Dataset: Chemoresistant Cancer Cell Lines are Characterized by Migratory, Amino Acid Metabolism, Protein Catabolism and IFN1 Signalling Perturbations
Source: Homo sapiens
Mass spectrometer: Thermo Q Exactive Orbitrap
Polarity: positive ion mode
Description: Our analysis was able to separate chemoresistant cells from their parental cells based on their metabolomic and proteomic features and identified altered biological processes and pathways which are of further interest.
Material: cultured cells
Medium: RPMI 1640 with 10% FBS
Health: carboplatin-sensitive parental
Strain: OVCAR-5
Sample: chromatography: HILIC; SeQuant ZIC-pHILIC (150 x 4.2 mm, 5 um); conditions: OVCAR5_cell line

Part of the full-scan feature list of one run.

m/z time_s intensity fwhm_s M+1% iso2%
363.155 769 1.3e6 13 - -
386.145 769 1.2e6 15 - -
153.076 769 8.6e5 11 - -
128.071 769 6.3e5 26 - -
220.037 769 5.7e5 10 - -
182.098 770 1.3e6 15 - -
344.091 770 1.2e6 13 - -
212.128 770 8.6e5 21 - -
182.095 770 8.0e5 6 - -
437.133 770 7.7e5 14 - -
208.118 770 7.5e5 30 - -
227.187 770 6.9e5 15 - -
149.023 770 6.1e5 27 - -
213.123 770 5.8e5 20 - -
88.076 770 1.8e6 25 - -
856.039 770 8.0e5 13 - -
300.204 770 7.4e5 19 - -
121.065 770 6.8e5 10 - -
226.045 771 2.8e6 17 - -
119.049 771 2.6e6 15 - -
147.044 771 2.5e6 18 - -
328.842 771 2.5e6 63 - -
238.915 771 1.4e6 63 - -
273.041 771 1.2e6 40 - -
285.030 771 1.1e6 14 - -
145.100 771 1.0e6 13 - -
223.108 771 7.9e5 10 - -
147.085 771 7.9e5 14 - -
205.118 771 7.3e5 15 - -
144.935 772 1.1e6 50 - -
215.094 772 9.4e5 38 - -
212.057 772 9.3e5 11 - -
145.105 772 9.2e5 14 - -
118.065 772 7.6e5 15 - -
202.083 773 2.0e6 14 - -
506.708 773 6.6e5 19 - -
197.090 774 2.3e6 14 - -
123.955 774 8.0e5 31 - -
91.054 774 5.5e5 14 - -
298.096 775 2.0e6 16 - -
343.234 775 8.5e5 15 - -
174.085 776 1.3e6 13 - -
124.087 776 1.3e6 31 - -
278.106 777 1.7e6 16 - -
324.866 777 6.2e5 9 - -
129.103 777 5.6e5 16 - -
220.064 779 3.5e6 15 - -
290.209 780 2.7e6 17 - -
269.040 780 1.3e6 7 - -
158.154 780 5.6e5 8 - -
247.058 780 2.7e6 14 - -
144.973 780 2.6e6 57 - -
291.022 780 6.6e5 10 - -
125.954 780 5.9e5 51 - -
129.066 780 5.8e5 19 - -
349.118 781 2.4e6 26 - -
248.027 781 9.4e5 15 - -
422.106 781 9.2e5 17 - -
401.214 781 7.4e5 27 - -
332.562 781 6.6e5 7 - -
156.102 781 6.4e5 15 - -
277.089 782 2.5e6 11 - -
407.135 782 2.2e6 18 - -
417.775 782 1.7e6 85 - -
146.968 782 1.4e6 64 - -
244.878 782 9.1e5 38 - -
163.054 782 7.0e5 38 - -
144.970 783 3.3e6 103 - -
134.081 783 2.0e6 16 - -
144.959 783 1.5e6 5 - -
144.938 783 1.3e6 46 - -
146.957 783 7.4e5 5 - -
366.140 783 5.8e5 13 - -
233.891 783 5.5e5 14 - -
144.992 784 3.0e6 75 - -
617.220 784 2.3e6 15 28 -
100.112 784 6.3e5 16 - -
144.998 785 2.3e6 15 - -
144.963 785 2.0e6 8 - -
259.093 785 1.4e6 14 - -
502.711 785 1.4e6 42 - -
146.996 785 1.1e6 4 - -
222.097 785 9.3e5 26 - -
146.961 785 9.0e5 9 - -
146.990 786 1.2e6 31 - -
145.002 787 1.9e6 12 - -
191.103 787 1.3e6 13 - -
950.821 787 1.0e6 11 - -
242.880 787 9.2e5 42 - -
391.284 787 9.1e5 41 - -
401.177 788 1.9e6 16 - -
950.597 788 6.5e5 10 - -
372.751 788 6.0e5 27 - -
276.196 789 1.6e6 44 - -
203.103 790 1.2e6 14 - -
156.077 790 9.1e5 48 - -
146.965 790 7.4e5 12 - -
343.306 790 7.4e5 15 - -
212.068 790 7.1e5 12 - -
233.063 790 1.9e6 16 - -
